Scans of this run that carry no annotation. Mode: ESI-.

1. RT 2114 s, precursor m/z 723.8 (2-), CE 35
1124.6;6
1106.6;3
845.4;4
803.5;3
714.8;2
634.0;100
625.0;82
616.1;24
604.0;11
595.0;19
583.1;12
574.0;4
561.9;10
553.0;5
386.3;3
368.3;3

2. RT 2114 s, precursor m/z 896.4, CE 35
879.4;36
878.5;100
866.4;29
861.5;3
860.4;15
851.5;3
849.4;5
848.4;35
830.5;7
798.3;4
781.6;19
780.6;3
764.4;5
763.4;5
751.5;10
720.5;4
654.2;3
522.2;4

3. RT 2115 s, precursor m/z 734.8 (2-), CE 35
1390.6;7
1211.8;6
1210.6;16
1193.6;9
1192.6;21
1174.5;4
1146.5;14
1067.6;8
1066.5;14
686.0;35
671.1;5
644.9;100
636.0;36
615.0;5
596.1;32
593.9;7
587.0;11
573.0;20

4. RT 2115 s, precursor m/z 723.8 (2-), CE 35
1125.6;3
1124.6;4
715.0;7
635.0;9
634.1;100
626.0;9
625.2;76
616.6;9
616.0;12
604.1;9
595.6;7
594.9;7
583.2;13
574.6;3
573.9;3
562.1;10
553.0;5
368.3;2

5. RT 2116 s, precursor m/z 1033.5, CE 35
1016.6;38
1015.6;100
1003.6;18
998.6;27
997.6;9
991.4;5
985.5;35
973.5;9
971.7;5
968.5;12
967.6;8
958.6;3
935.1;3
918.6;8
819.4;9
687.5;12
617.4;14
575.4;3

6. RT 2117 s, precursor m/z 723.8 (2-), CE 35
1124.7;5
1106.7;3
845.5;3
803.4;2
634.0;100
625.0;84
616.1;28
603.9;7
595.0;17
583.5;2
582.9;10
573.9;4
562.0;11
552.9;4
386.4;3
368.3;5

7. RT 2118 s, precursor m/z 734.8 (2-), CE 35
1390.5;5
1372.7;5
1211.6;5
1210.6;19
1193.7;5
1192.5;20
1146.6;9
1108.5;5
1067.6;5
1066.7;12
685.9;28
644.9;100
635.9;23
596.5;5
595.9;17
593.9;10
587.1;6
572.9;10

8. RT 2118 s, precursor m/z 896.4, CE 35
879.5;39
878.4;100
866.5;31
861.4;4
860.4;17
851.6;2
849.6;5
848.5;37
830.4;5
798.4;4
797.4;2
781.5;22
764.5;8
763.5;3
751.6;12
734.5;3
720.6;2
539.4;2

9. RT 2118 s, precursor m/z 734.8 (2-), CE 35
1390.7;5
1211.7;9
1210.5;12
1193.6;6
1192.6;19
1146.4;7
1067.4;5
1066.5;7
686.5;8
685.9;16
645.9;6
645.0;100
636.1;21
615.2;6
596.0;23
594.1;7
587.0;11
573.0;13

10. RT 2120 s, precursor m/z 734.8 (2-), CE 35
1211.7;10
1210.6;20
1193.5;10
1192.6;17
1146.5;10
1067.6;8
1066.6;10
714.0;10
686.0;29
645.9;6
645.1;100
636.1;33
615.0;9
596.0;24
594.0;9
587.5;6
573.7;6
572.9;10

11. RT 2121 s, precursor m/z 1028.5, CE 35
1011.5;7
1010.5;100
993.5;30
992.4;9
984.5;3
975.6;4
966.5;17
949.5;6
948.5;4
931.5;5
913.6;9

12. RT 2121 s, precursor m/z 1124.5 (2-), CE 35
1106.5;46
1088.5;5
979.1;100
970.1;13
719.5;2

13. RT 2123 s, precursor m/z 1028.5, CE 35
1011.5;8
1010.5;100
993.5;32
992.4;6
984.6;3
975.5;5
966.6;16
949.5;5
948.5;4
931.5;4
913.6;6
896.1;2

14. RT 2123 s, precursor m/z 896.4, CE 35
880.4;15
879.4;95
878.5;100
867.4;19
866.5;27
861.5;14
860.4;15
849.5;23
848.4;31
831.4;5
830.5;6
782.5;9
781.5;18
765.4;5
764.4;9
752.5;6
751.5;7
522.4;4

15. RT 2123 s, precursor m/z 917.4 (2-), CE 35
1544.7;23
1253.5;8
895.5;5
886.5;4
870.5;2
784.8;3
771.9;100
762.9;4
749.9;9
604.6;3
290.2;4

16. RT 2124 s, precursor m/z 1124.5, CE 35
1106.5;85
1088.6;9
991.9;2
979.0;100
970.0;14
719.4;4

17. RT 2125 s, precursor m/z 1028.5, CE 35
1011.6;7
1010.5;100
993.5;34
992.4;7
984.4;2
975.4;5
966.5;12
949.6;6
948.5;4
931.5;4
913.5;8

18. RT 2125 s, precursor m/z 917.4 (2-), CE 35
1544.6;29
1253.7;7
895.5;7
886.5;5
784.9;4
771.9;100
762.9;3
749.9;12
684.3;3
290.1;4

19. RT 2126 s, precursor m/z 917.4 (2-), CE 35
1545.7;9
1544.6;18
1254.6;3
1253.5;5
896.1;2
895.4;5
887.1;3
886.4;3
784.9;3
772.1;100
763.0;3
750.1;9
290.1;2

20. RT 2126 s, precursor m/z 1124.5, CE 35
1106.6;76
1102.6;5
1088.6;6
979.0;100
970.0;10
719.5;4

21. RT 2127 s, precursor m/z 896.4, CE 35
880.5;21
879.5;99
878.5;100
867.6;19
866.5;24
861.5;15
860.5;13
849.5;26
848.5;30
831.4;5
782.5;16
781.4;15
765.5;5
764.4;9
752.6;6
751.5;5
734.6;6
522.4;5

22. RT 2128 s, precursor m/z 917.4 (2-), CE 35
1544.6;24
1253.6;7
895.5;7
886.5;4
870.6;2
826.9;2
784.9;4
771.9;100
762.9;5
750.0;9
290.1;3

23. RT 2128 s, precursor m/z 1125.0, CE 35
1106.5;56
1102.7;2
1088.5;5
979.1;100
970.1;14

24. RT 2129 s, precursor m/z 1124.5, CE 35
1106.5;100
1088.7;8
979.0;89
969.9;11
719.5;4

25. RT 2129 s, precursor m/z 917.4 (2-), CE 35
1545.8;8
1544.6;20
1253.5;4
895.4;5
886.7;5
785.1;4
772.1;100
763.4;2
750.1;7
290.2;2

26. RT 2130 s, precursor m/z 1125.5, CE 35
1107.5;10
1106.6;54
1088.5;5
980.0;4
979.2;100
970.3;14

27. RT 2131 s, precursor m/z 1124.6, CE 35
1106.5;100
1088.5;8
979.1;47
970.0;8
719.5;4

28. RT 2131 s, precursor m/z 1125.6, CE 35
1107.5;29
1106.5;83
1102.9;2
1089.7;2
1088.5;6
980.1;9
979.3;100
970.3;15
719.4;3

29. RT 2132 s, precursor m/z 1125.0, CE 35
1106.5;100
1088.5;10
979.1;86
970.2;12
719.5;5

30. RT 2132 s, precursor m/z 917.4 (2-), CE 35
1545.7;10
1544.6;18
1253.6;5
895.6;9
886.6;4
785.0;4
772.1;100
763.1;3
750.5;3
749.9;6
290.1;4

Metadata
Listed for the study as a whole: food metagenome, blank sample
Acquired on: LTQ-FT (Thermo Fisher Scientific)
Sample: organism: food metagenome; food: Lactic acid bacteria beverages
Dataset: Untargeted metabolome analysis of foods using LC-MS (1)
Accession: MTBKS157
